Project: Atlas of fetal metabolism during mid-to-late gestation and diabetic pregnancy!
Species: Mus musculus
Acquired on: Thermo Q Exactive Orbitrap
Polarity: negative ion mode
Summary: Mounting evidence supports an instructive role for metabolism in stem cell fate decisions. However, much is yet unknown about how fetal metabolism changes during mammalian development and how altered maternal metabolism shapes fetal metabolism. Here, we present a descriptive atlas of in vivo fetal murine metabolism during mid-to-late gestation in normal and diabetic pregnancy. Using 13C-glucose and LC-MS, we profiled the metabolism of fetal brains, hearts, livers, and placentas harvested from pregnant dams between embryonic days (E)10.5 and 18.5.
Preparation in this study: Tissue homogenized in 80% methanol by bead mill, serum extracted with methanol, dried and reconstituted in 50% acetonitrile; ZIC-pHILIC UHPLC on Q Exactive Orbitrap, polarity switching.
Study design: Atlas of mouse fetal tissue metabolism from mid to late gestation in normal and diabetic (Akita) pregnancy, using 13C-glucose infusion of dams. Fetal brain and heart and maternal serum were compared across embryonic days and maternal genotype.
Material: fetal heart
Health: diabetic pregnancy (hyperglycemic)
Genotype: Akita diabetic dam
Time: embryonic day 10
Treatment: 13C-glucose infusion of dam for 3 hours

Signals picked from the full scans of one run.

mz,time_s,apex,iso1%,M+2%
176.9009,545,1.3e5,-,-
398.8254,545,1.2e5,-,-
78.9759,545,1.1e5,-,-
136.9606,545,1.1e5,-,-
938.2834,545,1.1e5,-,-
742.3296,545,1.0e5,-,-
170.1172,545,7.4e4,-,-
162.0295,545,6.7e4,-,-
78.9488,545,6.4e4,-,-
202.8716,545,5.6e4,-,-
230.9900,548,4.2e5,24,24
179.0547,548,3.1e5,-,-
182.9956,548,2.5e5,-,-
782.8057,548,2.4e5,-,-
118.9500,548,2.0e5,-,-
356.9983,548,1.9e5,36,-
163.0234,548,1.7e5,-,-
105.0176,548,9.0e4,-,-
91.0206,548,8.2e4,-,-
364.0653,548,5.1e4,-,-
414.8445,551,4.4e5,-,-
128.9954,551,3.7e5,-,-
445.0516,551,3.1e5,-,-
236.9909,551,2.0e5,-,-
260.0245,551,9.7e4,-,-
152.9256,551,9.3e4,-,-
496.8613,551,8.5e4,-,-
398.8848,551,6.6e4,-,-
250.0017,551,6.1e4,-,-
245.1023,551,4.1e4,-,-
198.0032,555,4.3e5,10,-
259.0215,555,2.7e5,-,-
265.0418,555,1.3e5,-,-
135.9436,555,1.2e5,-,-
132.9964,555,1.0e5,-,-
262.0317,555,9.7e4,-,-
71.0123,555,9.2e4,-,-
182.9538,555,9.1e4,-,-
182.9704,555,6.7e4,-,-
82.0045,555,5.6e4,-,-
212.0190,555,5.2e4,-,-
180.9508,555,5.1e4,-,-
215.0087,555,4.3e4,-,-
722.7773,555,4.2e4,-,-
162.0182,555,3.8e4,-,-
118.0125,555,3.7e4,-,-
793.7958,555,2.8e4,-,-
262.9955,558,2.1e5,-,-
706.8111,558,1.5e5,-,-
189.0504,558,1.1e5,-,-
374.9463,558,1.0e5,-,-
276.9698,558,8.3e4,-,-
80.9637,558,6.4e4,-,-
180.9897,558,6.0e4,-,-
154.0131,558,5.5e4,-,-
902.7640,558,5.2e4,-,-
367.9532,558,4.3e4,-,-
293.0454,558,4.0e4,-,-
121.0134,558,3.3e4,-,-
205.1586,558,3.2e4,-,-
233.0194,558,3.2e4,-,-
221.0193,558,3.2e4,-,-
414.8850,558,3.2e4,-,-
390.0188,558,3.0e4,-,-
99.0072,558,2.6e4,-,-
510.8580,562,4.5e5,-,-
266.9669,562,3.8e5,12,13
608.8347,562,2.7e5,-,-
289.0323,562,2.5e5,18,-
171.9994,562,2.4e5,-,-
131.0335,562,2.2e5,-,-
269.9770,562,1.4e5,-,-
387.0088,562,1.3e5,-,-
364.9433,562,1.2e5,-,-
601.9862,562,9.6e4,-,-
229.0706,562,9.3e4,-,-
126.0182,562,8.2e4,-,-
804.7874,562,7.5e4,-,-
624.7990,562,6.6e4,-,-
406.0914,562,6.3e4,-,-
534.8021,562,5.7e4,-,-
500.9436,562,5.6e4,-,-
632.7797,562,5.6e4,-,-
137.9802,562,5.3e4,-,-
428.8552,562,4.9e4,-,-
292.0423,562,4.5e4,-,-
124.0025,562,3.9e4,-,-
146.0080,562,3.8e4,-,-
112.0388,562,3.2e4,-,-
381.2017,562,1.6e4,-,-
199.0965,562,1.5e4,-,-
356.9536,565,3.0e5,-,-
402.9671,565,2.3e5,-,-
314.0179,565,1.7e5,-,-
128.9838,565,1.3e5,-,-
190.9504,565,1.2e5,-,-
504.0097,565,1.1e5,-,-
377.0114,565,1.0e5,-,-
454.9302,565,9.8e4,-,-
182.9545,565,7.1e4,-,-
135.0113,565,6.1e4,-,-
552.9065,565,5.8e4,-,-
288.9277,565,5.3e4,-,-
484.9859,565,4.8e4,-,-
157.0491,565,3.8e4,-,-
135.0334,565,3.7e4,-,-
230.0197,565,3.4e4,-,-
200.0189,565,3.3e4,-,-
187.0961,565,3.0e4,-,-
149.0077,565,2.7e4,-,-
258.9770,568,3.2e5,-,-
568.0557,568,2.7e5,50,-
361.0072,568,2.1e5,-,-
423.0212,568,1.5e5,-,-
415.0354,568,1.3e5,-,-
466.9981,568,1.2e5,-,-
203.0185,568,8.7e4,-,-
250.9624,568,6.1e4,-,-
190.0132,568,5.3e4,-,-
282.0193,568,5.2e4,-,-
234.0033,568,4.5e4,-,-
184.0003,568,3.6e4,-,-
826.7691,568,3.1e4,-,-
123.9006,568,2.7e4,-,-
279.0139,568,2.7e4,-,-
411.9944,568,2.6e4,-,-
97.0279,568,2.3e4,-,-
730.7561,568,2.3e4,-,-
353.0014,568,2.3e4,-,-
424.9490,568,2.2e4,-,-
307.1501,568,2.1e4,-,-
246.0147,568,2.0e4,-,-
571.0658,571,3.4e5,31,26
567.0523,571,2.3e5,-,-
425.0794,571,2.2e5,-,-
124.0059,571,1.6e5,-,-
570.0625,571,1.6e5,-,-
334.8786,571,1.5e5,-,-
404.0127,571,1.4e5,-,-
293.9682,571,9.3e4,-,-
152.0008,571,8.1e4,-,-
163.0136,571,7.5e4,-,-
523.0553,571,6.6e4,-,-
574.0757,571,5.5e4,50,-
728.7934,571,5.3e4,-,-
304.9813,571,4.7e4,-,-
378.9574,571,4.2e4,-,-
166.9739,571,3.7e4,-,-
178.9020,571,3.6e4,-,-
330.8784,571,3.3e4,-,-
228.9803,571,3.2e4,-,-
526.8224,571,3.0e4,-,-
135.0230,571,2.9e4,-,-
426.9124,571,2.6e4,-,-
197.9868,571,2.6e4,-,-
184.9543,571,2.0e4,-,-
283.0226,571,1.9e4,-,-
522.9253,571,1.8e4,-,-
113.0593,571,1.8e4,-,-
197.0191,575,1.4e5,-,-
95.0236,575,1.3e5,-,-
367.0156,575,1.1e5,-,-
630.8168,575,7.8e4,-,-
221.0293,575,4.1e4,-,-
326.9723,575,3.9e4,-,-
211.0002,575,3.5e4,-,-
428.8436,575,2.2e4,-,-
346.9467,575,1.7e4,-,-
201.9803,578,2.8e5,-,-
362.0497,578,2.2e5,23,19
182.9365,578,9.5e4,-,-
319.0424,578,5.2e4,-,-
432.8550,578,4.6e4,-,-
460.0263,578,4.4e4,-,-
213.0065,578,4.2e4,-,-
365.0596,578,4.2e4,-,-
153.0291,578,3.4e4,-,-
184.9320,578,3.1e4,-,-
279.0029,578,3.0e4,-,-
174.9804,578,2.9e4,-,-
536.0668,578,2.9e4,-,-
417.0191,578,2.8e4,-,-
134.0353,578,2.0e4,-,-
241.0098,578,1.9e4,-,-
175.0347,581,2.8e5,-,-
210.0032,581,1.3e5,-,-
132.0288,581,1.1e5,-,-
176.0381,581,1.0e5,-,-
402.9935,581,9.9e4,18,-
273.0122,581,8.0e4,-,-
182.0196,581,7.6e4,-,-
138.0294,581,7.3e4,-,-
164.9849,581,6.7e4,-,-
177.0417,581,6.0e4,-,-
250.0097,581,4.6e4,-,-
204.0039,581,3.9e4,-,-
603.9634,581,3.4e4,-,-
370.9887,581,3.3e4,-,-
197.0079,581,3.2e4,-,-
232.9785,581,2.8e4,-,-
